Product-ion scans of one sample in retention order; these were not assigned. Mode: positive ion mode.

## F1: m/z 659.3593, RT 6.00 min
88.077 (580), 102.088 (120), 115.052 (334), 125.097 (190), 131.050 (364), 134.064 (142), 140.063 (128), 157.065 (328), 161.098 (328), 165.091 (148), 171.101 (132), 175.076 (152), 201.122 (126), 217.096 (144), 265.165 (274), 266.123 (130), 267.182 (180), 269.108 (126), 280.180 (118), 293.161 (300), 294.162 (122), 295.169 (324), 309.137 (164), 311.160 (757), 313.181 (442), 336.166 (120), 373.210 (164), 419.099 (148), 475.230 (430), 480.172 (118), 541.283 (533), 542.289 (178), 555.280 (236), 556.278 (156), 563.254 (266), 601.221 (999)

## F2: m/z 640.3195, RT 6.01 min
131.050 (999), 132.053 (103), 135.080 (53), 149.096 (59), 161.096 (169), 173.096 (65), 177.092 (57), 187.112 (72), 197.132 (55), 201.127 (55), 213.128 (53), 225.127 (76), 225.164 (57), 229.122 (56), 229.159 (62), 239.143 (90), 239.179 (53), 249.163 (104), 253.158 (84), 255.138 (52), 267.174 (344), 268.178 (72), 277.158 (115), 285.185 (171), 295.169 (440), 296.172 (93), 313.180 (453), 314.182 (98), 331.190 (66), 355.189 (188), 373.200 (181), 415.210 (129), 475.232 (975), 476.234 (247), 563.262 (414), 564.266 (161)

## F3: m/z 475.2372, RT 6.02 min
109.063 (56), 135.081 (73), 147.077 (62), 161.095 (167), 163.080 (56), 165.087 (134), 173.097 (119), 177.090 (91), 179.070 (67), 185.134 (57), 187.114 (73), 189.092 (55), 195.126 (93), 201.126 (57), 209.130 (67), 211.114 (89), 225.164 (126), 227.144 (60), 239.140 (110), 239.181 (92), 249.167 (124), 253.160 (77), 255.142 (109), 267.174 (423), 268.181 (82), 277.157 (120), 279.170 (92), 285.182 (138), 295.167 (559), 296.172 (79), 313.177 (588), 314.181 (144), 355.185 (137), 373.196 (259), 415.213 (151), 475.230 (999)

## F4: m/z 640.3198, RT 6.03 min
131.050 (823), 132.052 (82), 135.080 (48), 149.097 (54), 161.096 (150), 173.096 (53), 177.091 (53), 187.112 (56), 197.133 (49), 201.127 (44), 211.112 (48), 225.128 (67), 225.163 (51), 229.122 (46), 229.158 (47), 239.143 (75), 239.179 (45), 249.164 (74), 253.158 (61), 255.137 (43), 267.174 (284), 268.178 (62), 277.158 (105), 285.185 (147), 295.169 (379), 296.172 (84), 313.180 (354), 314.182 (79), 331.189 (55), 355.190 (149), 373.200 (151), 415.211 (112), 475.232 (999), 476.235 (225), 563.262 (408), 564.266 (146)

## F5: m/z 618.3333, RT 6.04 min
109.064 (502), 135.080 (48), 149.096 (74), 161.096 (151), 173.095 (56), 177.091 (56), 187.112 (66), 207.111 (44), 211.147 (49), 213.127 (44), 225.129 (63), 225.163 (45), 227.141 (53), 239.142 (69), 239.179 (59), 249.164 (81), 253.158 (70), 255.138 (50), 267.174 (338), 268.177 (64), 277.159 (107), 285.184 (150), 295.169 (443), 296.172 (76), 313.179 (396), 314.182 (74), 327.193 (51), 331.189 (52), 355.189 (173), 373.199 (174), 374.203 (48), 415.212 (129), 475.231 (999), 476.235 (311), 541.278 (398), 542.281 (133)

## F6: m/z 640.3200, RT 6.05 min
131.049 (860), 132.052 (92), 135.081 (47), 149.096 (58), 161.096 (144), 173.096 (57), 187.111 (58), 197.132 (53), 201.127 (51), 211.112 (50), 213.127 (48), 225.127 (70), 225.163 (57), 229.122 (51), 229.158 (54), 239.143 (81), 239.179 (50), 249.163 (81), 253.159 (72), 255.137 (52), 267.175 (310), 268.177 (58), 277.158 (108), 285.185 (168), 295.169 (419), 296.172 (90), 313.179 (398), 314.182 (84), 331.190 (63), 355.189 (162), 373.200 (165), 415.211 (121), 475.232 (999), 476.235 (252), 563.263 (416), 564.265 (171)

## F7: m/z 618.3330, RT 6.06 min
81.069 (49), 109.064 (448), 135.080 (57), 149.097 (67), 161.096 (176), 173.097 (68), 177.091 (48), 187.110 (51), 197.133 (60), 213.126 (47), 225.126 (60), 227.143 (52), 229.158 (49), 239.142 (70), 239.178 (60), 249.163 (80), 253.158 (60), 255.135 (47), 267.174 (306), 268.175 (49), 277.159 (112), 285.185 (145), 295.168 (417), 296.172 (101), 313.179 (419), 314.184 (81), 331.193 (55), 355.189 (172), 373.199 (176), 374.203 (48), 415.208 (126), 475.232 (999), 476.234 (281), 477.236 (50), 541.277 (378), 542.282 (122)

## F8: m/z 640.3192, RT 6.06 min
131.050 (999), 132.053 (104), 135.081 (53), 149.096 (61), 161.096 (141), 173.096 (57), 177.091 (58), 187.111 (70), 197.132 (67), 201.128 (56), 211.148 (53), 213.127 (53), 225.127 (79), 225.164 (65), 229.122 (51), 229.158 (64), 239.143 (85), 239.178 (55), 249.163 (100), 253.159 (77), 267.174 (342), 268.177 (70), 277.158 (122), 285.185 (170), 295.169 (466), 296.172 (99), 313.179 (436), 314.183 (100), 331.190 (69), 355.190 (181), 373.200 (169), 415.210 (125), 475.232 (890), 476.235 (262), 563.262 (402), 564.265 (162)

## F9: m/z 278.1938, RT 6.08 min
73.966 (7), 84.076 (10), 91.054 (83), 92.057 (11), 105.067 (52), 115.085 (7), 115.963 (7), 117.068 (69), 121.029 (8), 129.072 (22), 141.068 (18), 143.082 (7), 149.024 (253), 149.052 (10), 150.028 (15), 151.144 (7), 151.178 (7), 155.084 (37), 164.214 (8), 165.063 (7), 176.188 (8), 178.084 (13), 179.088 (21), 191.085 (56), 199.042 (7), 206.103 (13), 207.113 (15), 208.915 (7), 231.114 (9), 233.031 (8), 233.134 (298), 233.177 (9), 234.137 (28), 235.136 (7), 265.122 (10), 278.190 (999)

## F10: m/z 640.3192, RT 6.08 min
131.049 (999), 132.053 (109), 135.080 (50), 149.095 (64), 161.096 (118), 173.096 (62), 177.091 (53), 187.113 (68), 197.133 (54), 201.127 (46), 213.127 (54), 225.128 (76), 225.163 (61), 229.122 (48), 229.158 (56), 239.143 (81), 239.179 (50), 249.163 (107), 253.158 (76), 255.138 (47), 267.174 (364), 268.178 (68), 277.158 (117), 285.185 (161), 295.169 (467), 296.172 (97), 313.179 (439), 314.183 (100), 331.190 (62), 355.189 (190), 373.200 (182), 415.210 (135), 475.232 (968), 476.235 (282), 563.262 (439), 564.266 (185)

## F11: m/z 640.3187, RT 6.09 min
131.049 (999), 132.052 (108), 135.080 (55), 149.097 (79), 161.096 (109), 173.096 (55), 177.091 (55), 187.112 (69), 197.133 (66), 201.128 (63), 207.104 (59), 211.112 (53), 213.127 (59), 225.127 (85), 225.163 (62), 229.158 (61), 239.142 (86), 239.179 (58), 249.163 (101), 253.158 (81), 267.174 (387), 268.178 (83), 277.158 (125), 285.184 (178), 295.169 (489), 296.172 (104), 313.179 (450), 314.183 (100), 331.189 (69), 355.190 (205), 373.200 (177), 415.210 (137), 475.231 (933), 476.234 (282), 563.262 (449), 564.265 (169)

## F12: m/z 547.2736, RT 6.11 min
97.063 (34), 157.065 (175), 158.068 (22), 161.095 (22), 171.080 (31), 171.115 (32), 175.077 (29), 197.133 (35), 199.110 (29), 203.106 (31), 207.121 (27), 209.102 (31), 211.110 (28), 211.141 (23), 225.127 (51), 227.106 (27), 235.148 (22), 237.123 (29), 239.110 (23), 239.180 (25), 249.162 (33), 251.145 (74), 253.129 (27), 267.172 (129), 268.181 (29), 277.160 (111), 285.187 (28), 295.168 (424), 296.170 (91), 297.183 (63), 311.162 (61), 313.179 (999), 314.181 (214), 315.189 (51), 355.189 (60), 547.266 (222)

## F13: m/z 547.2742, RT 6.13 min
97.063 (47), 119.085 (26), 157.065 (258), 173.096 (34), 175.075 (36), 189.090 (23), 191.108 (45), 197.132 (31), 199.112 (23), 207.119 (62), 225.126 (78), 229.126 (24), 237.126 (52), 239.109 (36), 249.165 (72), 251.140 (54), 252.149 (25), 253.123 (60), 253.162 (47), 255.132 (44), 267.174 (107), 268.181 (31), 277.160 (65), 278.160 (30), 285.185 (35), 295.167 (404), 296.174 (104), 297.180 (52), 299.154 (27), 311.165 (58), 313.179 (999), 313.229 (32), 314.181 (215), 315.183 (29), 355.187 (75), 547.268 (251)

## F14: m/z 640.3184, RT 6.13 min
131.049 (999), 132.052 (102), 135.080 (53), 149.096 (72), 161.096 (82), 187.112 (72), 197.132 (72), 201.128 (59), 207.105 (53), 209.132 (56), 211.112 (52), 213.128 (51), 225.128 (80), 225.164 (70), 227.143 (52), 229.158 (59), 239.142 (78), 239.179 (62), 249.163 (99), 253.158 (89), 267.174 (358), 268.178 (74), 277.159 (136), 285.184 (158), 295.169 (472), 296.172 (99), 313.180 (430), 314.183 (94), 331.190 (63), 355.189 (182), 373.201 (172), 415.210 (123), 475.232 (918), 476.235 (288), 563.262 (416), 564.265 (174)

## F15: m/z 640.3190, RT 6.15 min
131.049 (999), 132.053 (115), 149.096 (72), 161.096 (85), 173.096 (62), 177.092 (60), 187.112 (74), 197.132 (62), 201.128 (56), 207.107 (54), 211.112 (59), 211.148 (54), 225.128 (89), 225.163 (70), 229.122 (60), 229.158 (60), 239.143 (78), 239.180 (58), 249.164 (118), 253.158 (86), 267.174 (377), 268.177 (84), 277.158 (131), 285.184 (183), 295.169 (459), 296.172 (102), 313.180 (440), 314.183 (95), 331.190 (74), 355.190 (197), 373.200 (186), 415.210 (126), 475.232 (905), 476.235 (273), 563.262 (387), 564.265 (153)

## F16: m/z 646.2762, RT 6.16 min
103.055 (31), 131.049 (596), 132.052 (63), 239.144 (24), 253.157 (21), 267.176 (60), 268.179 (22), 277.157 (27), 295.167 (69), 296.169 (21), 313.178 (62), 317.148 (22), 355.187 (28), 377.170 (26), 395.182 (58), 437.193 (106), 438.196 (24), 475.233 (46), 476.232 (24), 497.210 (162), 498.217 (36), 525.222 (24), 563.260 (90), 564.264 (27), 585.243 (999), 586.246 (362), 587.250 (106), 603.251 (22), 646.267 (179)

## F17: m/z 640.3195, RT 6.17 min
131.049 (999), 132.052 (95), 135.080 (55), 149.096 (67), 161.096 (82), 173.096 (59), 187.111 (67), 197.132 (67), 201.127 (58), 211.148 (54), 213.128 (58), 225.127 (89), 225.164 (77), 229.123 (56), 229.158 (64), 239.143 (87), 239.179 (65), 249.163 (107), 253.158 (96), 255.138 (59), 267.174 (389), 268.178 (80), 277.159 (140), 285.184 (189), 295.169 (446), 296.172 (100), 313.180 (429), 314.183 (101), 331.189 (73), 355.189 (196), 373.200 (183), 415.211 (132), 475.232 (973), 476.236 (247), 563.262 (371), 564.265 (149)

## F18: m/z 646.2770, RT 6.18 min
103.052 (25), 131.049 (671), 132.052 (72), 213.053 (22), 239.142 (23), 267.173 (63), 285.187 (22), 295.169 (72), 313.180 (53), 355.190 (27), 377.167 (29), 395.179 (48), 437.191 (78), 438.195 (35), 475.236 (33), 497.212 (153), 498.213 (40), 563.259 (90), 564.265 (34), 585.244 (999), 586.247 (375), 587.250 (87), 603.252 (26), 646.269 (203)

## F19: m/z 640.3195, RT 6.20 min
131.049 (851), 132.052 (96), 135.080 (50), 149.096 (64), 161.096 (69), 187.112 (56), 197.133 (56), 201.127 (53), 211.112 (50), 213.127 (48), 225.129 (80), 225.163 (65), 229.123 (54), 229.158 (63), 239.143 (78), 239.180 (52), 249.164 (95), 253.158 (77), 255.137 (50), 267.174 (348), 268.177 (70), 277.158 (120), 285.185 (167), 295.169 (414), 296.172 (93), 313.180 (406), 314.183 (87), 327.195 (50), 331.190 (60), 355.190 (182), 373.200 (164), 415.211 (126), 475.232 (999), 476.235 (260), 563.263 (394), 564.266 (150)

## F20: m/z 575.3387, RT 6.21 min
97.044 (73), 107.089 (81), 113.062 (67), 123.087 (70), 131.093 (72), 139.105 (73), 153.054 (73), 157.109 (141), 163.112 (68), 191.143 (73), 196.130 (71), 208.114 (100), 241.124 (69), 247.147 (156), 249.155 (92), 251.109 (125), 252.110 (72), 264.161 (73), 265.154 (93), 267.178 (116), 277.159 (95), 278.172 (71), 283.185 (113), 284.176 (76), 285.188 (81), 293.149 (158), 293.209 (71), 295.168 (856), 296.169 (129), 311.164 (335), 311.197 (74), 313.115 (69), 313.183 (999), 314.184 (270), 337.181 (98), 355.192 (121)

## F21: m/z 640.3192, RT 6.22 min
131.049 (999), 132.053 (88), 149.096 (74), 161.096 (77), 187.113 (69), 197.132 (55), 201.128 (53), 211.111 (68), 211.147 (56), 213.128 (54), 225.128 (83), 225.165 (75), 229.123 (68), 229.157 (60), 239.143 (77), 239.178 (56), 249.163 (112), 253.159 (90), 255.137 (56), 267.174 (379), 268.177 (80), 277.157 (129), 285.185 (173), 295.168 (448), 296.172 (90), 313.179 (449), 314.184 (94), 327.195 (55), 331.190 (71), 355.189 (196), 373.201 (179), 415.210 (125), 475.232 (943), 476.234 (317), 563.262 (436), 564.264 (172)

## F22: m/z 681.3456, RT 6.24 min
89.059 (186), 95.090 (186), 105.039 (186), 109.064 (203), 109.104 (188), 131.048 (999), 157.098 (176), 164.928 (166), 215.795 (196), 221.148 (183), 229.117 (221), 235.105 (241), 239.143 (296), 253.131 (286), 267.172 (316), 285.185 (181), 295.166 (507), 311.168 (326), 313.178 (397), 339.759 (168), 351.157 (166), 352.158 (329), 354.172 (206), 355.190 (203), 369.147 (173), 373.197 (193), 415.210 (178), 475.229 (625), 475.284 (271), 535.251 (188), 563.256 (828), 564.266 (391), 578.273 (241), 579.259 (462), 623.276 (630), 679.303 (914)

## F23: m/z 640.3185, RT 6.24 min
131.049 (999), 132.052 (102), 149.097 (63), 161.096 (70), 177.091 (58), 197.131 (69), 201.127 (63), 207.102 (56), 209.133 (54), 211.112 (54), 211.147 (59), 225.127 (72), 225.163 (77), 229.159 (65), 239.141 (73), 239.179 (58), 249.163 (98), 253.158 (86), 255.138 (54), 267.174 (388), 268.177 (82), 277.157 (113), 285.184 (167), 295.169 (496), 296.171 (93), 313.179 (462), 314.182 (97), 327.193 (68), 331.189 (68), 355.190 (197), 373.200 (179), 415.209 (135), 475.231 (978), 476.232 (318), 563.261 (452), 564.263 (170)

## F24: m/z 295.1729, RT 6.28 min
79.053 (245), 90.975 (195), 94.921 (198), 95.086 (165), 107.050 (215), 119.049 (161), 123.049 (195), 134.848 (171), 135.081 (188), 147.051 (185), 155.084 (256), 157.111 (397), 159.078 (192), 182.113 (229), 183.081 (326), 186.105 (195), 199.112 (185), 200.078 (225), 201.091 (168), 203.106 (195), 207.117 (559), 207.125 (528), 211.112 (616), 221.130 (541), 222.137 (178), 227.109 (249), 234.094 (367), 235.008 (192), 238.092 (165), 251.109 (192), 253.120 (451), 267.172 (999), 272.894 (198), 277.155 (531), 278.210 (279), 279.262 (239)

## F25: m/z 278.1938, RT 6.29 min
70.068 (7), 80.946 (12), 83.035 (6), 91.053 (53), 97.107 (14), 99.994 (8), 105.069 (52), 105.085 (11), 117.070 (107), 119.086 (6), 129.071 (12), 136.125 (8), 149.023 (198), 151.024 (6), 151.819 (9), 155.084 (12), 167.094 (9), 175.111 (7), 183.097 (7), 191.085 (56), 204.090 (6), 205.098 (15), 206.102 (20), 207.116 (18), 214.023 (7), 222.116 (7), 233.133 (289), 233.183 (6), 234.132 (40), 237.057 (8), 249.269 (8), 254.919 (7), 261.120 (7), 276.010 (9), 278.190 (999)

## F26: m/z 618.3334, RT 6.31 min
102.092 (130), 109.064 (389), 111.081 (50), 149.097 (58), 161.097 (72), 211.149 (57), 213.129 (86), 225.126 (88), 225.165 (75), 229.156 (53), 239.177 (92), 249.163 (123), 250.166 (50), 253.160 (99), 255.138 (55), 267.174 (345), 268.175 (77), 277.159 (82), 278.158 (60), 285.180 (116), 295.170 (470), 295.204 (61), 296.172 (120), 313.179 (466), 314.183 (79), 327.195 (62), 331.192 (51), 355.192 (166), 373.198 (167), 415.210 (150), 453.188 (144), 475.231 (999), 476.231 (301), 541.278 (361), 542.278 (124), 543.291 (58)

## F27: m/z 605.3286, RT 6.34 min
88.075 (999), 89.082 (30), 121.102 (37), 145.104 (39), 171.115 (26), 223.106 (27), 225.124 (28), 233.128 (25), 239.139 (37), 239.184 (29), 249.161 (52), 253.145 (28), 265.154 (35), 267.173 (40), 269.167 (36), 275.144 (36), 277.157 (32), 285.182 (40), 293.152 (108), 294.156 (39), 295.170 (179), 311.163 (140), 311.192 (56), 312.158 (69), 313.177 (171), 331.193 (39), 335.160 (33), 353.171 (361), 354.172 (111), 355.174 (26), 371.186 (61), 395.185 (37), 433.224 (30), 437.215 (26), 531.294 (44), 539.258 (56)

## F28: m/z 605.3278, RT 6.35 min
88.075 (999), 99.083 (69), 151.078 (33), 173.056 (42), 185.134 (29), 187.116 (33), 215.111 (40), 221.128 (67), 223.111 (30), 225.127 (64), 239.093 (34), 239.135 (28), 243.137 (27), 243.171 (33), 249.159 (52), 265.153 (60), 267.170 (111), 275.109 (71), 277.156 (44), 283.169 (125), 285.187 (37), 293.152 (107), 295.169 (171), 311.164 (353), 312.168 (163), 313.180 (129), 314.189 (67), 331.186 (42), 353.171 (489), 354.174 (88), 355.189 (37), 371.182 (41), 475.239 (41), 531.307 (29), 537.317 (32), 539.268 (69)

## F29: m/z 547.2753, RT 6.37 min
97.065 (35), 157.065 (210), 158.067 (36), 171.081 (21), 191.104 (22), 195.119 (23), 199.115 (28), 207.116 (42), 209.097 (25), 211.112 (26), 225.128 (51), 235.111 (39), 239.107 (28), 239.143 (21), 249.162 (45), 251.142 (68), 253.124 (50), 267.175 (99), 277.158 (81), 285.185 (36), 295.168 (340), 296.173 (75), 297.182 (29), 313.180 (999), 314.183 (214), 315.188 (34), 355.189 (53)

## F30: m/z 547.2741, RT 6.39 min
123.080 (31), 157.065 (200), 158.067 (34), 159.080 (27), 163.110 (27), 171.081 (25), 173.097 (28), 197.098 (22), 199.112 (26), 207.115 (45), 209.098 (24), 211.111 (36), 225.128 (52), 227.106 (22), 235.113 (46), 237.126 (30), 239.109 (31), 239.180 (22), 249.163 (42), 251.143 (87), 253.122 (37), 253.157 (27), 255.138 (21), 267.174 (116), 277.159 (67), 285.184 (46), 295.169 (382), 296.172 (80), 313.179 (999), 314.182 (238), 315.186 (32), 355.188 (51)

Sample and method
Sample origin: Euphorbia abdelkuri
MS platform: Maxis II q-TOF
Preparation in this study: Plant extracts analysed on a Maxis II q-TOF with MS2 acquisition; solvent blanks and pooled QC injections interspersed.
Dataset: Various plant parts
MassIVE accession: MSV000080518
